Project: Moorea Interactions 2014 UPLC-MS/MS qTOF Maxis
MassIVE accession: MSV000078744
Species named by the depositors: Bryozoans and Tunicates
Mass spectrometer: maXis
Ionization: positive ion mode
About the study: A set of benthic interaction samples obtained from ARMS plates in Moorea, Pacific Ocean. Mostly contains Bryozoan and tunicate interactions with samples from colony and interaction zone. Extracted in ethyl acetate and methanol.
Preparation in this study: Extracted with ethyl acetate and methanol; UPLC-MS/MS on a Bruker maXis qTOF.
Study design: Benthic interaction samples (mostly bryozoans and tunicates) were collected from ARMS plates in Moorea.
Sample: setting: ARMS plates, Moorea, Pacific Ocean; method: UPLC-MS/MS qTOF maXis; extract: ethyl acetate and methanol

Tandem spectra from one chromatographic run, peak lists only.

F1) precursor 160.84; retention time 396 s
51.49 <21>, 52.71 <24>, 66.40 <16>, 86.47 <30>, 90.14 <24>, 102.89 <23>, 116.88 <24>, 120.87 <24>, 128.19 <8>, 128.87 <28>, 130.84 <100>, 131.84 <30>, 133.56 <8>, 144.74 <22>, 144.84 <21>, 145.84 <18>

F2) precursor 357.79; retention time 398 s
123.85 <18>, 127.86 <19>, 150.84 <38>, 154.69 <19>, 167.55 <22>, 180.22 <19>, 181.05 <21>, 203.00 <19>, 204.86 <20>, 205.72 <18>, 234.47 <23>, 236.65 <21>, 251.26 <27>, 276.44 <18>, 301.84 <18>, 313.74 <21>, 334.45 <21>, 336.37 <22>, 337.80 <20>, 339.81 <25>, 340.82 <18>, 357.79 <100>

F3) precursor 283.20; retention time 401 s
78.84 <47>, 85.91 <62>, 92.61 <63>, 135.78 <65>, 136.79 <54>, 136.85 <45>, 138.30 <58>, 144.99 <52>, 154.70 <43>, 182.81 <59>, 191.80 <54>, 192.85 <47>, 210.63 <51>, 215.58 <46>, 223.77 <100>, 229.74 <50>, 242.52 <50>, 260.69 <49>, 260.99 <46>, 267.87 <72>, 272.45 <42>, 283.05 <60>

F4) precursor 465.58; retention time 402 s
97.94 <7>, 145.61 <7>, 154.76 <12>, 167.81 <10>, 195.77 <7>, 247.58 <7>, 251.63 <6>, 256.67 <7>, 274.73 <6>, 291.84 <7>, 292.84 <7>, 293.84 <100>, 294.84 <26>, 311.82 <14>, 333.43 <6>, 383.54 <6>, 391.66 <9>, 391.71 <6>, 392.49 <6>, 462.56 <14>, 463.56 <8>, 465.58 <8>

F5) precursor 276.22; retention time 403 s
46.59 <54>, 54.61 <50>, 68.78 <64>, 130.88 <52>, 132.89 <50>, 143.44 <46>, 153.67 <50>, 154.79 <62>, 156.85 <49>, 162.68 <54>, 180.62 <49>, 198.63 <60>, 212.75 <55>, 219.57 <67>, 228.62 <100>, 234.58 <75>, 236.58 <52>, 238.40 <48>, 252.53 <64>, 258.74 <58>, 267.23 <49>, 273.83 <56>

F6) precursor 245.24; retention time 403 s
92.23 <21>, 114.89 <18>, 118.73 <28>, 119.89 <25>, 122.88 <18>, 133.76 <23>, 134.84 <27>, 136.71 <100>, 154.70 <19>, 164.76 <19>, 166.82 <27>, 168.76 <20>, 172.67 <41>, 174.67 <19>, 174.76 <18>, 176.68 <20>, 179.70 <17>, 180.83 <19>, 192.65 <22>, 193.65 <22>, 202.81 <24>, 210.56 <21>

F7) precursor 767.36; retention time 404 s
62.97 <13>, 66.75 <16>, 72.64 <13>, 121.12 <13>, 175.77 <14>, 176.23 <12>, 183.78 <100>, 184.00 <11>, 184.78 <14>, 210.79 <11>, 310.64 <13>, 320.45 <12>, 360.69 <12>, 379.64 <13>, 384.52 <15>, 384.68 <12>, 451.59 <14>, 452.59 <12>, 517.56 <17>, 728.99 <11>, 763.30 <14>, 767.38 <12>

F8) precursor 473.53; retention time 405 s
103.95 <37>, 120.77 <42>, 145.77 <17>, 162.81 <19>, 166.80 <20>, 176.71 <100>, 192.76 <18>, 201.50 <21>, 205.65 <21>, 223.48 <18>, 235.77 <18>, 242.52 <18>, 261.30 <23>, 290.60 <23>, 296.63 <20>, 298.58 <20>, 330.82 <18>, 371.42 <21>, 430.56 <81>, 431.56 <58>, 453.56 <19>, 463.51 <20>

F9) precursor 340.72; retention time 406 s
47.54 <38>, 104.87 <44>, 130.84 <41>, 136.71 <38>, 154.69 <51>, 164.70 <38>, 172.67 <60>, 176.85 <46>, 178.74 <58>, 183.79 <39>, 208.62 <44>, 210.63 <42>, 214.61 <42>, 218.66 <41>, 228.61 <44>, 236.66 <100>, 255.46 <48>, 307.83 <41>, 320.65 <46>, 323.85 <50>, 334.46 <81>, 338.80 <43>

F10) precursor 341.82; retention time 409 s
90.91 <9>, 102.28 <9>, 107.89 <9>, 111.77 <11>, 126.86 <12>, 144.87 <9>, 146.72 <9>, 154.84 <10>, 155.92 <9>, 158.30 <12>, 162.68 <10>, 165.79 <11>, 170.70 <9>, 173.91 <11>, 176.84 <11>, 196.78 <9>, 212.90 <11>, 225.89 <13>, 229.88 <43>, 230.89 <10>, 285.85 <10>, 341.82 <100>

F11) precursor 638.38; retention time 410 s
104.87 <16>, 147.85 <14>, 164.83 <15>, 183.78 <25>, 189.73 <15>, 202.73 <16>, 216.80 <14>, 238.75 <14>, 265.74 <13>, 320.72 <14>, 352.66 <13>, 354.74 <13>, 362.57 <15>, 367.63 <15>, 393.48 <15>, 455.40 <16>, 470.54 <20>, 508.46 <14>, 570.39 <15>, 635.37 <15>, 638.38 <100>, 638.44 <17>

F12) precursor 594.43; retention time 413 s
103.94 <23>, 109.86 <18>, 189.73 <20>, 200.76 <18>, 220.78 <20>, 292.71 <18>, 293.14 <20>, 301.74 <20>, 334.64 <19>, 346.65 <22>, 455.52 <19>, 458.34 <20>, 484.52 <18>, 489.66 <21>, 496.44 <19>, 502.47 <19>, 521.47 <21>, 529.50 <21>, 551.39 <21>, 591.51 <20>, 591.94 <23>, 594.42 <100>
